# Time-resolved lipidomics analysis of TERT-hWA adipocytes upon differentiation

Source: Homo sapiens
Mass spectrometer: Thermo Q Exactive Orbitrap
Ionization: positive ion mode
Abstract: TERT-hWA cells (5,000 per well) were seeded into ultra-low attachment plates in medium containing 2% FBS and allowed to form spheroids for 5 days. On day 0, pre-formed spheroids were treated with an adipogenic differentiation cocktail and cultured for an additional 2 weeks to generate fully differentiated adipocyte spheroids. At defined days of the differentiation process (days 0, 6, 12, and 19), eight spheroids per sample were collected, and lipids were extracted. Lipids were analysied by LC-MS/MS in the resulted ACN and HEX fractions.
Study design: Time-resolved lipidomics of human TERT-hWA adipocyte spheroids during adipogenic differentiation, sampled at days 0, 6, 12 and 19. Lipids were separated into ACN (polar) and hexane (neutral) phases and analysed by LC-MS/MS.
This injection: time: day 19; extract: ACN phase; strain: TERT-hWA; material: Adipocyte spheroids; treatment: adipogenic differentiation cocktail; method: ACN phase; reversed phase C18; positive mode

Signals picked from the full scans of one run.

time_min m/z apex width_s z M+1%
17.48 738.6619 8.3e4 19 - -
17.48 285.2430 4.3e4 19 - -
17.48 351.1784 4.2e4 59 - -
17.48 286.2744 3.5e4 32 - -
17.52 764.6776 1.2e5 30 1 54
17.52 310.2010 5.9e4 22 - -
17.52 381.3414 4.6e4 123 - -
17.52 274.1888 3.8e4 83 - -
17.52 407.2803 3.5e4 16 - -
17.57 373.2206 4.7e4 107 - -
17.57 295.9429 4.7e4 14 - -
17.57 765.5790 4.2e4 43 - -
17.61 277.1780 4.9e4 136 - -
17.61 375.2146 4.8e4 171 - -
17.61 538.8006 4.7e4 67 - -
17.61 556.9445 4.6e4 24 - -
17.61 300.1141 4.2e4 13 - -
17.61 318.2280 4.2e4 43 - -
17.66 319.2848 4.7e4 61 - -
17.66 300.2538 4.5e4 56 - -
17.66 276.1198 3.9e4 27 - -
17.70 268.1548 6.0e4 659 - -
17.70 427.2464 5.5e4 325 - -
17.70 613.1842 4.8e4 59 - -
17.70 479.3945 4.4e4 40 - -
17.70 480.1587 4.3e4 80 - -
17.75 389.3466 5.3e4 374 - -
17.79 379.2531 4.2e4 67 - -
17.79 311.2210 3.7e4 19 - -
17.84 332.9161 6.5e4 755 - -
17.84 468.8157 4.5e4 141 - -
17.84 385.2929 3.9e4 24 - -
17.92 1128.3182 1.0e5 11 1 111
17.92 351.1784 4.5e4 61 - -
17.92 601.4724 3.6e4 29 - -
17.97 421.8892 4.7e4 29 - -
17.97 431.2387 4.6e4 133 - -
17.97 341.0938 3.4e4 29 - -
18.01 309.2839 4.5e4 29 - -
18.01 327.3820 4.2e4 21 - -
18.01 318.1189 4.2e4 32 - -
18.01 557.8644 4.2e4 45 - -
18.06 321.2059 4.8e4 32 - -
18.06 326.2545 4.5e4 69 - -
18.06 321.2407 4.3e4 24 - -
18.06 495.8344 4.3e4 19 - -
18.06 536.8036 4.2e4 48 - -
18.10 283.9734 3.6e4 19 - -
18.10 285.1694 3.5e4 42 - -
18.15 1042.8034 4.3e4 37 - -
18.15 399.2005 3.9e4 45 - -
18.15 343.1161 3.9e4 32 - -
18.15 286.1653 3.8e4 21 - -
18.19 429.3196 4.6e4 53 - -
18.19 273.1392 4.5e4 29 - -
18.19 253.1052 3.6e4 35 - -
18.23 279.1804 4.3e4 85 - -
18.28 536.8787 4.9e4 56 - -
18.28 625.8498 4.3e4 50 - -
18.32 276.1810 5.8e4 411 - -
18.32 604.7906 4.0e4 29 - -
18.37 839.6537 1.9e5 16 1 58
18.37 479.3939 4.4e4 64 - -
18.37 286.2745 4.3e4 27 - -
18.41 754.6181 3.9e4 13 - -
18.46 974.8154 7.2e4 723 - -
18.46 329.2304 5.8e4 651 - -
18.46 353.1942 4.2e4 43 - -
18.46 322.2957 3.4e4 21 - -
18.50 821.7411 4.8e4 11 - -
18.50 457.3507 4.0e4 16 - -
18.50 358.8543 3.9e4 19 - -
18.50 321.2407 3.7e4 16 - -
18.54 906.8273 1.0e5 707 - -
18.59 845.8009 5.0e4 147 - -
18.59 309.2839 4.5e4 45 - -
18.59 439.8723 4.0e4 21 - -
18.63 787.6232 6.3e4 11 - -
18.63 504.8611 4.5e4 21 - -
18.68 432.9193 4.2e4 80 - -
18.68 427.8474 4.1e4 32 - -
18.68 628.1944 4.0e4 40 - -
18.72 438.3488 3.8e4 16 - -
18.72 318.2279 3.8e4 48 - -
18.77 830.8089 5.4e4 459 - -
18.77 300.1138 4.4e4 53 - -
18.77 604.7908 3.8e4 19 - -
18.81 470.8127 5.3e4 157 - -
18.81 321.2057 4.9e4 35 - -
18.85 327.3820 5.8e4 85 - -
18.85 384.3477 5.2e4 40 - -
18.85 429.3195 5.0e4 16 - -
18.85 375.2146 5.0e4 61 - -
18.85 305.1724 4.7e4 40 - -
18.85 265.1051 4.6e4 40 - -
18.85 328.2486 4.5e4 69 - -
18.85 855.8295 4.5e4 109 - -
18.85 954.7563 4.3e4 66 - -
18.85 489.8768 3.9e4 16 - -
18.90 329.1946 5.0e4 53 - -
18.90 319.2847 4.7e4 40 - -
18.90 330.2642 4.2e4 37 - -
18.90 888.7666 3.8e4 19 - -
18.94 601.4726 4.1e4 24 - -
18.99 495.8346 5.5e4 45 - -
18.99 352.2338 5.3e4 264 - -
18.99 320.2437 4.6e4 123 - -
18.99 448.3508 4.2e4 37 - -
18.99 346.0323 4.1e4 45 - -
19.03 402.8250 4.3e4 101 - -
19.03 307.3042 3.8e4 19 - -
19.03 431.2397 3.8e4 21 - -
19.03 291.1937 3.5e4 19 - -
19.08 626.2127 5.3e4 309 - -
19.08 273.1391 4.2e4 58 - -
19.08 288.2255 3.9e4 21 - -
19.08 358.8543 3.5e4 16 - -
19.12 311.2209 5.8e4 45 - -
19.12 701.4094 4.9e4 53 - -
19.12 350.2179 4.5e4 29 - -
19.12 613.1840 3.9e4 24 - -
19.12 368.4256 3.6e4 24 - -
19.16 638.6571 4.4e4 37 - -
19.16 672.5266 4.3e4 11 - -
19.16 441.2106 3.9e4 19 - -
19.21 363.9303 1.1e5 904 - -
19.21 310.2008 6.4e4 88 - -
19.21 468.8157 5.0e4 50 - -
19.21 279.1803 4.9e4 48 - -
19.21 295.1900 4.4e4 72 - -
19.25 762.8212 7.8e4 853 - -
19.25 702.5375 5.1e4 128 - -
19.25 336.2385 4.6e4 64 - -
19.25 300.1139 4.5e4 72 - -
19.30 513.3719 5.8e4 200 - -
19.30 369.2981 5.1e4 29 - -
19.30 301.1633 5.0e4 35 - -
19.30 400.8282 4.6e4 11 - -
19.30 322.2230 4.3e4 16 - -
19.30 379.2531 4.2e4 43 - -
19.30 290.8670 4.0e4 27 - -
19.34 310.9134 6.3e4 835 - -
19.34 300.1811 5.6e4 597 - -
19.34 289.1415 4.4e4 50 - -
19.34 357.2041 4.4e4 43 - -
19.34 555.1773 4.3e4 64 - -
19.34 381.3414 4.1e4 45 - -
19.39 867.6849 1.5e5 13 1 56
19.39 838.8398 1.5e5 845 - -
19.39 318.1188 3.9e4 29 - -
19.43 420.2603 4.5e4 53 - -
19.43 438.3491 4.0e4 24 - -
19.43 703.8675 4.0e4 19 - -
19.47 321.2407 5.2e4 35 - -
19.47 285.2428 5.0e4 85 - -
19.47 258.2069 4.7e4 224 - -
19.47 429.3195 4.6e4 50 - -
19.47 315.1499 3.9e4 90 - -
19.52 480.1587 5.5e4 101 - -
19.52 344.0352 4.0e4 43 - -
19.56 351.1784 4.8e4 35 - -
19.61 514.8766 6.2e4 744 - -
19.61 278.1318 5.9e4 205 - -
19.65 898.7910 1.3e5 29 1 59
19.65 700.6288 1.1e5 21 - -
19.65 903.7423 1.1e5 16 1 62
19.65 625.8501 5.5e4 19 - -
19.65 582.8634 5.3e4 27 - -
19.65 456.2306 5.2e4 66 - -
19.65 538.1465 4.7e4 80 - -
19.65 544.8922 4.6e4 19 - -
19.65 693.8371 4.6e4 90 - -
19.65 286.1653 4.3e4 35 - -
19.70 705.5839 1.6e5 19 1 58
19.70 886.7692 6.3e4 723 - -
19.70 448.3509 5.0e4 56 - -
19.70 252.0508 4.0e4 16 - -
19.74 295.9428 5.6e4 321 - -
19.74 954.7568 4.8e4 58 - -
19.74 298.2459 4.3e4 32 - -
19.78 872.7712 1.1e5 32 1 71
19.83 877.7271 1.2e5 19 1 66
19.83 346.0322 4.6e4 13 - -
19.87 773.6645 1.2e5 16 - -
19.87 768.7090 1.2e5 19 1 56
19.87 341.0939 4.9e4 74 - -
19.87 283.9734 3.9e4 19 - -
19.92 378.9010 9.2e4 832 - -
19.92 309.2839 4.8e4 56 - -
19.92 888.7663 4.4e4 29 - -
19.92 803.5444 4.3e4 72 - -
19.92 368.2925 3.6e4 29 - -
19.96 750.7949 1.0e5 880 - -
19.96 319.2847 4.2e4 27 - -
20.01 393.2884 6.6e4 136 - -
20.01 432.9191 5.0e4 72 - -
20.01 330.2641 4.1e4 16 - -
20.05 289.1777 5.0e4 37 - -
20.05 538.8007 4.1e4 32 - -
20.09 446.8886 8.3e4 912 - -
20.09 462.1475 7.7e4 173 - -
20.09 590.3981 4.7e4 29 - -
20.09 613.1841 4.6e4 24 - -
20.09 322.2230 4.2e4 42 - -
20.09 311.2949 3.9e4 16 - -
20.14 409.2722 4.9e4 58 - -
20.18 265.1051 4.8e4 101 - -
20.18 638.6574 4.7e4 35 - -
20.23 310.2006 6.6e4 56 - -
20.23 263.0820 4.7e4 21 - -
20.23 808.7447 4.6e4 16 - -
20.27 258.2070 4.8e4 45 - -
20.32 439.8725 5.0e4 69 - -
20.32 610.6260 4.5e4 42 - -
20.40 289.1415 5.5e4 21 - -
20.40 385.2926 4.9e4 37 - -
20.40 283.9733 4.6e4 24 - -
20.40 803.5447 4.5e4 37 - -
20.40 463.1320 4.0e4 32 - -
20.45 601.4724 4.3e4 16 - -
20.45 833.2434 4.2e4 32 - -
20.49 787.8424 6.6e4 803 - -
20.49 399.2002 5.5e4 69 - -
20.49 350.2179 4.5e4 24 - -
20.54 326.2544 5.4e4 120 - -
20.54 495.8347 4.7e4 66 - -
20.54 368.2926 4.5e4 21 - -
20.54 441.2109 4.2e4 48 - -
20.58 905.7578 1.8e5 21 1 59
20.58 399.1787 7.0e4 835 - -
20.58 274.1887 5.1e4 133 - -
20.63 353.1940 4.7e4 48 - -
20.63 625.8503 4.6e4 35 - -
20.63 341.0940 4.5e4 32 - -
20.63 407.2799 4.4e4 37 - -
20.67 753.6145 5.1e4 61 - -
20.67 327.3820 4.9e4 32 - -
20.67 279.1210 4.7e4 82 - -
20.67 283.1755 4.5e4 101 - -
20.71 672.5265 4.8e4 50 - -
20.71 489.8768 4.6e4 27 - -
20.71 321.2408 4.4e4 45 - -
20.76 895.7176 9.1e4 32 1 66
20.76 851.7846 7.9e4 21 - -
20.76 344.1858 5.9e4 48 - -
20.76 635.8805 5.6e4 602 - -
20.76 538.1646 5.2e4 82 - -
20.76 492.4421 5.1e4 35 - -
20.76 606.7879 5.0e4 37 - -
20.76 562.5206 5.0e4 24 - -
20.80 563.8223 4.7e4 56 - -
20.80 348.2024 4.2e4 27 - -
20.85 735.5399 8.2e4 11 1 65
20.85 321.2058 5.4e4 98 - -
20.85 480.1585 4.5e4 40 - -
20.89 964.7864 8.0e4 786 - -
20.89 845.8006 5.9e4 21 - -
20.89 252.2174 5.7e4 77 - -
20.89 328.2485 4.8e4 80 - -
20.89 287.9619 4.5e4 21 - -
20.94 310.2008 6.7e4 119 - -
20.98 264.9288 8.4e4 920 - -
20.98 427.2463 5.6e4 45 - -
20.98 585.4777 4.1e4 24 - -
21.02 817.6703 5.6e4 11 - -
21.02 300.1139 4.9e4 170 - -
21.02 304.2125 4.6e4 50 - -
21.02 436.8715 4.3e4 13 - -
21.02 672.7781 4.2e4 21 - -
21.07 288.2255 4.7e4 56 - -
21.07 258.2070 4.5e4 16 - -
21.07 353.1940 4.3e4 34 - -
21.07 468.8903 4.0e4 19 - -
21.11 567.8929 7.5e4 826 - -
21.16 408.2311 5.3e4 66 - -
21.16 489.8770 5.0e4 34 - -
21.16 495.8346 4.7e4 21 - -
21.20 682.8074 1.2e5 880 - -
21.20 455.3142 5.6e4 453 - -
21.20 352.2339 5.3e4 95 - -
21.20 289.1777 4.5e4 27 - -
21.29 810.7534 6.9e4 69 - -
21.29 346.0322 5.1e4 66 - -
21.29 351.1785 5.0e4 80 - -
21.29 329.1946 4.7e4 141 - -
21.33 420.2603 5.3e4 96 - -
21.33 536.8035 5.0e4 29 - -
21.33 357.2040 4.7e4 42 - -
21.38 279.1804 5.1e4 96 - -
21.38 379.2530 4.5e4 61 - -
21.38 625.8500 4.5e4 32 - -
21.38 441.2109 4.4e4 37 - -
21.42 538.8006 4.8e4 104 - -
21.42 306.9437 4.5e4 19 - -
21.42 322.2956 4.4e4 32 - -
21.47 923.7475 8.3e4 19 1 73
21.47 269.0747 6.4e4 922 - -
21.47 391.2583 3.9e4 19 - -
21.51 651.8677 1.1e5 780 - -
21.51 355.1735 4.7e4 48 - -
21.55 375.2144 5.5e4 112 - -
21.55 815.7110 4.9e4 16 - -
21.55 585.4776 4.6e4 29 - -
21.60 626.8456 1.3e5 904 - -
21.60 429.3195 6.1e4 199 - -
21.60 310.2231 5.8e4 679 - -
21.60 304.2125 5.2e4 29 - -
21.60 385.2930 4.3e4 37 - -
21.64 897.7319 1.5e5 16 1 59
21.64 326.2545 5.5e4 21 - -
21.69 272.2589 5.7e4 266 - -
21.69 562.5203 5.0e4 21 - -
21.73 845.8009 5.4e4 34 - -
21.73 252.0507 5.0e4 16 - -
21.73 954.7567 4.7e4 29 - -
21.73 330.2642 4.4e4 29 - -
21.78 828.8111 1.5e5 877 - -
21.78 263.0819 5.0e4 72 - -
21.82 558.8580 1.5e5 917 - -
21.86 871.7167 1.4e5 16 1 56
21.86 463.1317 5.1e4 74 - -
21.86 409.2723 5.1e4 77 - -
21.86 439.8727 4.9e4 21 - -
21.86 368.2924 4.9e4 50 - -
21.91 719.8552 1.0e5 820 - -
21.91 684.8044 9.2e4 880 - -
21.91 421.8891 5.8e4 308 - -
21.91 407.2797 5.6e4 16 - -
21.91 456.2305 5.3e4 93 - -
21.91 276.2175 5.1e4 61 - -
21.91 400.2977 5.0e4 53 - -
21.91 306.9438 4.8e4 16 - -
21.91 327.3821 4.8e4 98 - -
21.95 499.9057 9.0e4 783 - -
21.95 377.2691 6.6e4 37 - -
21.95 300.1811 5.5e4 178 - -
21.95 300.2539 5.2e4 37 - -
21.95 427.2463 5.1e4 143 - -
21.95 328.2486 5.1e4 56 - -
21.95 688.5217 4.8e4 29 - -
22.00 441.2109 5.0e4 40 - -
22.00 468.8913 4.5e4 58 - -
22.04 319.2847 5.3e4 141 - -
22.04 291.1937 3.9e4 27 - -
22.09 289.1778 4.4e4 45 - -
22.09 286.2745 4.1e4 21 - -
22.09 279.1939 4.0e4 11 - -
22.13 373.2208 4.9e4 24 - -
22.13 286.1653 4.3e4 21 - -
22.17 601.4723 4.7e4 29 - -
22.17 555.1774 4.5e4 74 - -
22.22 830.8087 5.6e4 146 - -
22.22 392.2289 4.5e4 42 - -
22.22 625.8505 4.1e4 32 - -
22.26 896.7989 1.2e5 843 - -
22.26 375.2145 5.3e4 32 - -
22.26 263.0819 4.6e4 64 - -
22.31 462.1473 7.1e4 175 - -
22.31 638.6569 5.2e4 24 - -
22.31 330.2641 4.6e4 48 - -
22.35 439.8726 5.0e4 16 - -
22.35 300.2539 4.9e4 48 - -
22.44 563.3710 4.5e4 61 - -
22.44 855.8297 4.5e4 21 - -
22.48 273.1391 5.1e4 42 - -
22.48 538.1464 4.9e4 96 - -
22.48 326.2544 4.7e4 45 - -
22.48 604.7909 4.6e4 45 - -
22.53 257.1750 4.8e4 37 - -
22.53 371.8853 4.6e4 42 - -
22.57 341.0938 5.1e4 101 - -
22.57 631.8101 5.0e4 32 - -
22.57 845.8011 4.9e4 32 - -
22.62 614.8198 1.4e5 912 - -
22.62 346.0322 5.4e4 32 - -
22.62 585.4776 4.5e4 61 - -
22.62 279.1938 4.4e4 35 - -
22.66 309.2839 5.7e4 239 - -
22.66 286.2745 4.6e4 24 - -
22.66 507.8602 4.3e4 21 - -
22.70 694.8334 9.7e4 896 - -
22.70 556.9444 5.4e4 319 - -
22.70 291.1570 5.0e4 58 - -
22.70 305.1722 4.6e4 112 - -
22.75 904.8338 8.0e4 35 - -
22.75 344.1859 5.6e4 50 - -
22.75 276.1446 4.9e4 24 - -
22.75 732.5536 4.6e4 72 - -
22.75 910.7925 4.4e4 19 - -
22.79 583.8802 1.5e5 866 - -
22.79 306.9437 5.8e4 64 - -
22.79 426.2188 4.1e4 35 - -
22.84 311.2949 4.4e4 21 - -
22.84 289.1415 4.3e4 32 - -
22.88 905.8367 5.3e4 27 - -
22.88 381.3413 5.3e4 130 - -
22.88 295.1900 4.8e4 114 - -
22.88 407.2797 4.6e4 27 - -
22.88 322.2957 4.1e4 35 - -
22.93 909.7896 7.7e4 37 - -
